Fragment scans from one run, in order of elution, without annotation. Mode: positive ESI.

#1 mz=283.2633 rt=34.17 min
177.1153 (10), 195.1523 (5), 223.2101 (8), 225.1614 (5), 227.2740 (5), 237.2303 (10), 247.2423 (25), 248.2424 (7), 265.1903 (100), 266.2661 (21)

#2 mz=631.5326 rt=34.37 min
432.4090 (5), 433.4013 (5), 475.5012 (3), 476.4904 (12), 477.4965 (8), 517.5181 (3), 518.5190 (41), 519.4882 (100), 545.5495 (6), 613.5214 (3)

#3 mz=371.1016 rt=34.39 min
334.3889 (3), 352.4017 (19), 353.3645 (11), 355.1114 (100), 356.0098 (2)

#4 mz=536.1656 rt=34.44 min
149.0447 (59), 167.0552 (18), 221.0837 (10), 223.0630 (9), 225.0425 (8), 281.0508 (56), 299.0614 (100), 344.9759 (32), 359.0279 (13), 415.0360 (19)

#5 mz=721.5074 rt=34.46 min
115.0755 (6), 184.0729 (100), 185.0764 (11), 255.2324 (3), 292.1130 (3), 383.2501 (3), 551.3256 (7), 572.2789 (3), 603.8748 (4), 607.3965 (3)

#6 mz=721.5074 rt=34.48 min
184.1292 (47), 533.5563 (27), 571.4806 (50), 623.7880 (22), 661.4325 (68), 663.5350 (61), 689.5532 (31), 702.9312 (64), 703.6868 (100), 704.4912 (52)

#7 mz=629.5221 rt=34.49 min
363.2736 (2), 431.3359 (19), 461.3342 (3), 475.3983 (7), 487.3983 (2), 517.3965 (36), 543.4606 (8), 557.4763 (1), 614.4977 (2), 629.5208 (100)

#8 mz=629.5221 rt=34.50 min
364.3401 (3), 431.4344 (20), 461.4384 (5), 475.4955 (6), 487.5088 (8), 517.4919 (100), 518.2288 (3), 543.5525 (15)

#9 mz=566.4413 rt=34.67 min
366.3647 (16), 369.3165 (68), 507.3966 (17), 508.5314 (18), 510.3689 (10), 511.3964 (22), 530.5447 (12), 531.5113 (18), 548.4545 (100), 549.5330 (76)

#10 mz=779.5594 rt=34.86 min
629.6635 (37), 649.6208 (26), 655.7727 (33), 703.6204 (35), 719.6185 (70), 720.6674 (39), 721.5710 (34), 744.6414 (26), 761.5264 (100), 762.7073 (39)

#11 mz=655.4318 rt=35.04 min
524.6505 (23), 543.5378 (21), 567.5270 (21), 570.4691 (17), 581.3824 (18), 595.5851 (42), 597.3927 (44), 599.2234 (89), 637.5447 (100), 638.6349 (41)

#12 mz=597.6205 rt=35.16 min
251.1672 (9), 298.3235 (55), 299.2945 (100), 300.3077 (56), 341.2764 (8), 487.3616 (17), 489.3959 (28), 505.3794 (31), 579.4639 (89), 580.5521 (21)

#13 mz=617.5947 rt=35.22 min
227.1684 (100), 255.2165 (84), 320.3448 (54), 529.5592 (19), 543.6387 (18), 557.5601 (25), 559.5861 (24), 561.4994 (16), 599.6153 (95), 600.5305 (54)

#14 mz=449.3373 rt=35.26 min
123.0807 (6), 389.3323 (15), 391.4612 (7), 393.3329 (6), 413.4774 (11), 417.4468 (4), 419.4166 (14), 431.4143 (100), 432.3191 (12), 433.1970 (9)

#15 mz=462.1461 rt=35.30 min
119.0635 (3), 402.4799 (2), 430.4240 (2), 443.4277 (14), 445.0667 (100)

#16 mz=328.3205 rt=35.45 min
268.2955 (4), 293.3269 (3), 298.3319 (89), 310.3349 (34), 311.2851 (100), 312.1024 (2)

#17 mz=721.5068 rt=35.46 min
115.0753 (5), 184.0730 (100), 185.0766 (11), 213.1492 (6), 266.7069 (3), 281.0584 (3), 309.2758 (5), 495.2641 (4), 501.4017 (3), 551.3238 (6)

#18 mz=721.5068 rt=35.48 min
184.1090 (53), 591.4978 (31), 660.6768 (28), 661.6978 (91), 662.7004 (46), 663.6481 (41), 665.6029 (27), 689.4548 (27), 702.9447 (74), 703.6378 (100)

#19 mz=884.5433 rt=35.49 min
133.0851 (3), 171.1376 (99), 184.0732 (10), 199.1682 (5), 227.1999 (78), 255.2314 (6), 283.2628 (100), 506.2798 (2), 697.9044 (2), 797.5059 (6)

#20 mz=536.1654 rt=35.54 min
149.0446 (67), 167.0552 (21), 221.0838 (11), 223.0631 (8), 225.0424 (9), 281.0507 (59), 299.0613 (100), 344.9756 (35), 359.0280 (14), 415.0359 (14)

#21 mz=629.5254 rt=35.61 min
363.2737 (2), 431.3359 (19), 461.3345 (3), 475.3983 (8), 487.3984 (3), 517.3965 (39), 543.4604 (8), 557.4762 (1), 614.4966 (2), 629.5208 (100)

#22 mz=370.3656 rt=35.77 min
296.3460 (3), 314.3906 (24), 334.3640 (6), 335.3640 (4), 340.3991 (3), 352.4175 (100), 353.3854 (5)

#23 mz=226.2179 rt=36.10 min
86.1210 (18), 100.1287 (16), 126.0528 (3), 150.1324 (20), 166.1669 (57), 167.1737 (100), 184.1626 (4), 190.1889 (4), 208.2587 (36), 209.2334 (16)

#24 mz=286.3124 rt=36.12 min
158.0844 (5), 177.0477 (39), 226.2563 (14), 227.2088 (4), 231.1599 (4), 244.1281 (4), 254.1586 (5), 268.2642 (100), 269.2268 (76), 270.2000 (5)

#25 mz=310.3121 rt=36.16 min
184.1614 (32), 198.2121 (15), 212.1650 (25), 226.2561 (15), 252.2460 (12), 254.2847 (29), 266.2804 (11), 268.2991 (29), 292.3209 (97), 293.2621 (100)

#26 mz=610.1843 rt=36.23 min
149.0446 (16), 221.0837 (25), 239.0944 (18), 281.0507 (12), 285.0091 (27), 299.0612 (22), 355.0692 (100), 400.9840 (10), 415.0358 (11), 418.9945 (8)

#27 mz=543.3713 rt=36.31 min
426.5108 (10), 445.3334 (9), 483.1367 (15), 485.5127 (26), 487.4307 (56), 497.5025 (9), 508.4677 (22), 524.8049 (17), 525.4559 (100), 526.3563 (48)

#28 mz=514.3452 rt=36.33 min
252.1145 (4), 270.1246 (2), 308.1769 (1), 326.1874 (4), 346.1557 (1), 402.2184 (40), 441.2549 (1), 458.2809 (69), 514.3433 (100)

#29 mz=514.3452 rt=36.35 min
402.2587 (17), 458.3430 (100), 459.1013 (4), 496.5280 (3), 497.4412 (4)

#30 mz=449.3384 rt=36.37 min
123.1476 (5), 347.3700 (6), 375.3594 (7), 389.3015 (9), 391.4395 (12), 393.3559 (6), 419.3939 (52), 431.4000 (100), 432.2967 (9), 433.1128 (8)

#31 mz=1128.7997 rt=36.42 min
227.2711 (13), 255.1847 (100), 271.2048 (3), 299.2701 (3), 359.1821 (4), 387.3304 (5), 515.5669 (3), 559.4585 (3), 1017.5303 (2), 1111.7664 (48)

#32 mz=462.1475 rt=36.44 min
427.3258 (3), 443.4863 (10), 445.0878 (100), 446.1225 (3)

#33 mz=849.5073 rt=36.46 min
293.3070 (7), 383.3931 (6), 385.3410 (100), 387.3875 (6), 695.6240 (17), 775.6776 (19), 789.7959 (13), 790.8538 (8), 831.6759 (58), 832.7539 (8)

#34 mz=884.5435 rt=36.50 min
227.2192 (57), 624.6202 (55), 790.7570 (30), 797.7817 (100), 799.6687 (78), 824.6797 (36), 825.5983 (58), 848.8859 (43), 849.8108 (35), 866.7317 (90)

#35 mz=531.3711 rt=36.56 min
419.4016 (11), 457.4189 (23), 471.5059 (19), 473.4833 (18), 475.3787 (62), 485.5491 (10), 486.4878 (36), 487.3874 (13), 512.8578 (30), 513.5342 (100)

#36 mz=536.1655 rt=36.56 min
149.0446 (49), 167.0551 (15), 221.0837 (11), 223.0630 (11), 281.0507 (58), 299.0613 (100), 341.0173 (8), 344.9757 (21), 359.0278 (17), 415.0359 (48)

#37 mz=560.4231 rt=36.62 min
441.4877 (17), 442.3678 (20), 473.3882 (67), 500.4960 (15), 502.5681 (30), 504.5703 (21), 525.4125 (13), 541.5627 (44), 542.5306 (100), 543.4382 (41)

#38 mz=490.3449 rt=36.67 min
402.1856 (8), 405.4006 (7), 432.4552 (14), 434.4313 (17), 454.6872 (7), 455.4589 (15), 471.8931 (11), 472.5403 (100), 473.4077 (62), 481.7803 (14)

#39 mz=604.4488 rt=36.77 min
132.0518 (100), 233.1460 (10), 327.8768 (14), 492.5840 (12), 544.7001 (15), 546.5403 (15), 568.6133 (12), 585.7266 (15), 586.6339 (75), 587.5841 (26)

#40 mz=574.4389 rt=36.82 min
227.2486 (21), 255.3080 (35), 473.5321 (30), 515.5026 (19), 516.4978 (100), 517.5348 (27), 518.4672 (22), 555.7485 (32), 556.5678 (55), 557.5559 (22)

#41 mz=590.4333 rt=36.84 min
530.4531 (12), 531.5537 (5), 532.6729 (8), 534.5583 (6), 545.5194 (7), 554.5951 (6), 555.3745 (6), 558.5640 (7), 572.5867 (43), 573.4876 (100)

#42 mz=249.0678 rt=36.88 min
118.1052 (25), 123.0877 (2), 132.0496 (100), 151.1292 (3), 175.0718 (4), 189.0407 (3), 207.1205 (2), 221.2268 (6), 231.1830 (23), 232.0992 (3)

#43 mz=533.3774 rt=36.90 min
459.4917 (5), 473.4621 (42), 474.3870 (100), 475.4136 (12), 477.3970 (5), 497.5746 (3), 514.5413 (9), 515.5053 (34), 516.3808 (6), 524.8755 (3)

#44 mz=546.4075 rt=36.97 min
420.3970 (5), 472.4531 (5), 473.3952 (100), 474.3532 (4), 476.3898 (6), 489.3924 (5), 490.4589 (28), 527.5631 (9), 528.5122 (24), 529.4489 (57)

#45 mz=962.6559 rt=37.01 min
699.6536 (40), 757.0671 (41), 871.5189 (100), 877.6493 (60), 902.0723 (29), 904.6056 (30), 913.5200 (35), 930.7769 (39), 944.8988 (88), 945.8662 (61)

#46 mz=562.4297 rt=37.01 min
90.0915 (34), 95.0850 (41), 109.1012 (47), 123.0803 (57), 214.0947 (33), 329.0143 (100), 362.1752 (55), 389.0498 (88), 450.2183 (31), 503.3462 (75)

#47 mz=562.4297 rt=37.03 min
329.2486 (8), 467.1913 (100), 474.5131 (13), 475.4351 (19), 503.5422 (12), 504.4980 (8), 527.3762 (8), 543.6686 (12), 544.5860 (60), 545.5215 (25)

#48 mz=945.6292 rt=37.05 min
106.1361 (3), 222.2487 (3), 305.1317 (7), 361.1919 (100), 401.9075 (3), 417.2545 (99), 473.3167 (31), 752.2667 (3), 771.5886 (3), 819.1273 (2)

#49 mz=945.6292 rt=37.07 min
305.1674 (2), 361.1874 (23), 417.2675 (29), 473.3120 (100)

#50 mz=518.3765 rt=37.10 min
273.1480 (3), 361.1920 (62), 417.2545 (100), 473.3170 (52)

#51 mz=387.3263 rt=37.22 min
173.1836 (7), 201.1293 (100), 201.8586 (2), 219.2032 (8), 255.2060 (4), 261.3242 (2), 331.2826 (5), 369.3986 (15), 370.4063 (43)

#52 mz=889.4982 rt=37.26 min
407.3225 (3), 487.3282 (13), 505.3137 (100), 506.2093 (3), 871.6064 (51), 872.3854 (3)

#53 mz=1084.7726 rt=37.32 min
227.2191 (38), 255.2153 (100), 255.9102 (7), 299.3615 (4), 387.3348 (6), 559.5588 (3), 841.6060 (4), 1066.6614 (3), 1067.3015 (3), 1067.9265 (26)

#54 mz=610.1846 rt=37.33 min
149.0448 (21), 221.0839 (29), 239.0945 (19), 281.0508 (14), 285.0094 (39), 299.0614 (26), 355.0695 (100), 400.9843 (13), 415.0360 (10), 418.9950 (10)

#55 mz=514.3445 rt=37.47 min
402.2678 (18), 458.3313 (100), 459.3367 (2), 496.5189 (2), 497.5141 (4)

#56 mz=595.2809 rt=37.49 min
239.2013 (28), 321.9925 (24), 433.4117 (2), 519.4280 (3), 535.4667 (5), 537.4457 (4), 539.3240 (4), 576.4880 (14), 577.6166 (45), 578.2974 (100)

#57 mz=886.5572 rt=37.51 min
485.3023 (53), 509.2629 (100), 626.6424 (22), 701.6807 (8), 703.5271 (8), 801.6284 (10), 827.6902 (35), 850.6389 (7), 868.6812 (28), 869.6283 (14)

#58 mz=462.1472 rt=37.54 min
402.4489 (3), 403.3987 (2), 405.4016 (3), 443.4560 (11), 445.2149 (100)

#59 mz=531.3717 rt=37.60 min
401.1779 (9), 403.4438 (11), 419.3558 (11), 459.4319 (36), 471.4779 (21), 473.5275 (29), 475.3974 (82), 487.5306 (13), 495.5360 (12), 513.6065 (100)

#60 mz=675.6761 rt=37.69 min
108.8618 (6), 138.1274 (10), 184.0729 (100), 185.0765 (20), 265.8877 (7), 419.9962 (6), 562.8842 (6), 563.2825 (8), 563.4231 (10), 619.3610 (8)

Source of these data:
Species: Homo sapiens
Mass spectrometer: LTQ Orbitrap Velos
Run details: material: primary lung fibroblasts; method: lipidomics LC-MS/MS, HSST3 column, positive mode; treatment: icMERS-CoV infection; time: 36 h
Data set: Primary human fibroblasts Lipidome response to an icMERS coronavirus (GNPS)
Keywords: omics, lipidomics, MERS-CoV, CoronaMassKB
